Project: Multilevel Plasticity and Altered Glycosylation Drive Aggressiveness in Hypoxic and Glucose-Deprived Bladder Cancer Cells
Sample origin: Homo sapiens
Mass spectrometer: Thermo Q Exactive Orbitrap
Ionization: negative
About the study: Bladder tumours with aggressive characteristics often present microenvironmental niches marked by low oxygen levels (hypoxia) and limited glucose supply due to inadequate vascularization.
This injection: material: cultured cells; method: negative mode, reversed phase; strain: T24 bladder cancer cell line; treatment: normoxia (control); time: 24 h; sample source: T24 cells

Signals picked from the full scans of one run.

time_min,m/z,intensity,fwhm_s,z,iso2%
1.74,189.849,6.4e4,24,-,-
1.74,206.861,5.4e4,13,-,-
1.74,358.975,5.3e4,12,-,-
1.76,232.859,1.2e5,29,-,-
1.76,315.805,5.6e4,14,-,-
1.79,357.090,3.0e5,5,-,-
1.79,156.948,8.0e4,34,-,-
1.79,183.848,6.7e4,26,-,-
1.81,316.081,4.1e5,4,-,-
1.81,272.024,3.5e5,4,-,-
1.81,88.039,1.9e5,5,-,-
1.81,161.925,1.5e5,205,-,-
1.81,409.008,1.5e5,5,-,-
1.81,123.008,6.4e4,10,-,-
1.81,268.875,5.9e4,20,-,-
1.81,169.087,5.5e4,8,-,-
1.83,168.066,1.8e5,5,-,-
1.83,212.939,1.4e5,81,-,-
1.83,211.908,1.1e5,87,-,-
1.83,232.915,1.1e5,35,-,-
1.83,289.797,1.0e5,26,-,-
1.83,309.861,9.0e4,25,-,-
1.83,166.891,8.5e4,17,-,-
1.83,376.814,7.1e4,11,-,-
1.83,257.914,6.7e4,21,-,-
1.83,247.873,6.4e4,16,-,-
1.83,294.880,5.5e4,10,-,-
1.85,226.928,3.3e5,90,-,-
1.85,294.887,9.7e4,26,-,-
1.85,235.961,7.1e4,22,-,-
1.85,174.963,5.5e4,10,-,-
1.87,285.910,1.3e5,76,-,-
1.87,184.934,1.2e5,34,-,-
1.87,266.886,8.7e4,26,-,-
1.87,293.905,8.0e4,7,-,-
1.87,290.863,6.9e4,21,-,-
1.87,187.942,6.6e4,12,-,-
1.87,314.819,6.5e4,9,-,-
1.87,196.921,5.7e4,11,-,-
1.87,191.862,5.5e4,9,-,-
1.87,325.864,5.3e4,9,-,-
1.87,101.924,5.1e4,8,-,-
1.89,179.936,4.8e5,68,-,-
1.89,291.885,2.8e5,172,-,-
1.89,158.082,2.7e5,5,-,-
1.89,245.115,2.6e5,7,-,-
1.89,224.921,2.3e5,72,-,-
1.89,267.911,1.6e5,66,-,-
1.89,87.044,9.6e4,7,-,-
1.89,316.824,9.1e4,25,-,-
1.92,307.857,6.0e5,30,-,-
1.92,131.034,3.7e5,7,-,-
1.92,208.917,2.1e5,72,-,-
1.92,163.941,1.4e5,68,-,-
1.92,267.875,1.0e5,117,-,-
1.92,295.906,9.9e4,25,-,-
1.92,352.854,7.3e4,24,-,-
1.92,267.922,7.2e4,8,-,-
1.92,308.899,6.1e4,9,-,-
1.92,311.834,5.9e4,8,-,-
1.94,196.885,4.0e5,236,-,-
1.94,784.153,3.2e5,5,-,-
1.94,437.815,7.2e4,9,-,-
1.94,330.809,6.9e4,10,-,-
1.94,354.893,6.7e4,9,-,-
1.96,134.047,2.9e5,8,-,-
1.96,178.985,1.1e5,33,-,-
1.98,134.987,5.0e5,190,-,-
1.98,418.130,2.3e5,5,-,-
1.98,326.906,2.1e5,7,-,-
1.98,162.982,8.5e4,73,-,-
1.98,113.988,7.5e4,55,-,-
2.00,463.893,1.1e5,5,-,-
2.00,226.862,9.9e4,94,-,-
2.00,187.061,7.8e4,17,-,-
2.03,297.067,4.5e5,4,-,-
2.03,106.992,3.2e5,194,-,-
2.03,246.966,2.3e5,65,-,-
2.03,112.936,8.1e4,41,-,-
2.05,178.986,1.4e5,33,-,-
2.09,176.038,4.7e5,4,-,-
2.09,305.862,9.4e4,38,-,-
2.09,437.815,7.9e4,28,-,-
2.09,243.919,7.2e4,42,-,-
2.09,318.908,7.0e4,46,-,-
2.09,157.011,6.2e4,12,-,-
2.11,252.997,6.1e4,12,-,-
2.11,80.974,6.0e4,26,-,-
2.13,277.124,4.2e5,5,-,-
2.13,262.922,7.7e4,38,-,-
2.13,144.909,7.6e4,47,-,-
2.13,316.825,6.6e4,28,-,-
2.13,296.831,6.5e4,9,-,-
2.16,178.971,1.3e5,21,-,-
2.16,187.854,7.5e4,17,-,-
2.16,214.869,5.8e4,8,-,-
2.16,163.847,5.4e4,8,-,-
2.16,246.849,4.7e4,13,-,-
2.18,101.060,5.3e5,7,-,-
2.18,436.093,4.2e5,5,-,-
2.18,144.102,4.0e5,5,-,-
2.18,420.120,2.3e5,5,-,-
2.18,188.093,2.3e5,5,-,-
2.18,290.162,2.2e5,5,-,-
2.18,246.172,1.6e5,5,-,-
2.18,453.083,1.0e5,5,-,-
2.18,152.987,1.0e5,182,-,-
2.18,295.907,7.3e4,26,-,-
2.18,155.026,7.3e4,30,-,-
2.18,137.035,6.3e4,24,-,-
2.18,222.985,6.2e4,9,-,-
2.20,194.990,1.1e5,117,-,-
2.20,257.955,7.9e4,37,-,-
2.22,121.906,7.2e4,17,-,-
2.22,195.888,6.0e4,24,-,-
2.24,189.077,1.6e5,9,-,-
2.24,213.917,6.2e4,8,-,-
2.29,123.946,2.2e5,237,-,-
2.29,201.077,1.1e5,35,-,-
2.29,256.894,7.1e4,30,-,-
2.29,257.913,5.8e4,25,-,-
2.31,289.103,5.3e5,5,-,-
2.31,305.911,5.5e4,17,-,-
2.33,289.073,5.4e5,5,-,-
2.33,243.034,1.0e5,13,-,-
2.33,362.876,6.1e4,13,-,-
2.35,326.853,1.9e5,130,-,-
2.35,226.919,1.7e5,238,-,-
2.35,180.913,1.2e5,332,-,-
2.35,174.963,8.3e4,47,-,-
2.35,289.887,7.9e4,66,-,-
2.35,115.920,7.7e4,10,-,-
2.35,174.894,6.5e4,21,-,-
2.35,115.076,5.8e4,9,-,-
2.38,145.086,2.3e5,12,-,-
2.38,137.024,1.6e5,48,-,-
2.38,294.880,6.8e4,16,-,-
2.38,378.847,6.6e4,24,-,-
2.38,315.805,6.2e4,37,-,-
2.38,156.948,6.0e4,24,-,-
2.40,134.060,4.5e5,5,-,-
2.40,323.982,2.3e5,5,-,-
2.40,157.050,1.0e5,20,-,-
2.40,290.894,8.5e4,16,-,-
2.40,310.951,7.2e4,12,-,-
2.40,296.841,6.1e4,12,-,-
2.42,296.949,1.1e5,106,-,-
2.42,358.974,6.4e4,20,-,-
2.42,387.860,5.1e4,13,-,-
2.44,203.093,2.5e5,7,-,-
2.44,241.120,1.2e5,7,-,-
2.44,179.041,1.0e5,136,-,-
2.44,215.093,7.8e4,41,-,-
2.44,323.860,6.7e4,28,-,-
2.44,292.892,6.6e4,17,-,-
2.44,146.944,6.1e4,20,-,-
2.44,467.836,5.1e4,9,-,-
2.46,239.060,2.3e5,13,-,-
2.46,326.844,6.6e4,17,-,-
2.46,205.916,6.2e4,31,-,-
2.46,375.845,5.6e4,25,-,-
2.48,143.071,3.8e5,43,-,-
2.48,178.969,1.3e5,45,-,-
2.48,98.955,7.8e4,5,-,-
2.48,277.916,7.3e4,50,-,-
2.48,127.039,6.7e4,34,-,-
2.48,357.827,6.2e4,10,-,-
2.48,384.848,5.8e4,11,-,-
2.51,230.964,1.1e5,199,-,-
2.51,184.934,1.0e5,124,-,-
2.51,307.938,7.1e4,10,-,-
2.53,316.073,6.6e5,4,-,-
2.53,332.045,5.4e5,4,-,-
2.53,254.102,4.8e5,4,-,-
2.53,190.935,7.5e4,35,-,-
2.53,187.929,6.8e4,27,-,-
2.53,129.991,6.7e4,37,-,-
2.53,197.964,6.3e4,14,-,-
2.55,247.119,3.2e5,8,-,-
2.55,84.990,1.6e5,34,-,-
2.55,122.032,1.1e5,119,-,-
2.55,258.953,7.2e4,101,-,-
2.55,438.858,7.2e4,21,-,-
2.55,99.008,6.8e4,29,-,-
2.57,306.860,1.1e5,232,-,-
2.57,154.947,9.0e4,38,-,-
2.59,354.977,4.1e5,7,-,-
2.59,343.026,2.8e5,7,-,-
2.59,339.005,2.7e5,9,-,-
2.59,277.034,1.6e5,5,-,-
2.59,299.825,7.7e4,50,-,-
2.59,167.038,7.4e4,16,-,-
2.59,320.903,6.5e4,22,-,-
2.59,264.964,6.3e4,21,-,-
2.59,202.009,6.3e4,9,-,-
2.62,315.032,1.8e5,7,-,-
2.62,361.939,1.7e5,5,-,-
2.62,213.964,9.6e4,13,-,-
2.62,208.098,8.0e4,30,-,-
2.62,115.076,8.0e4,18,-,-
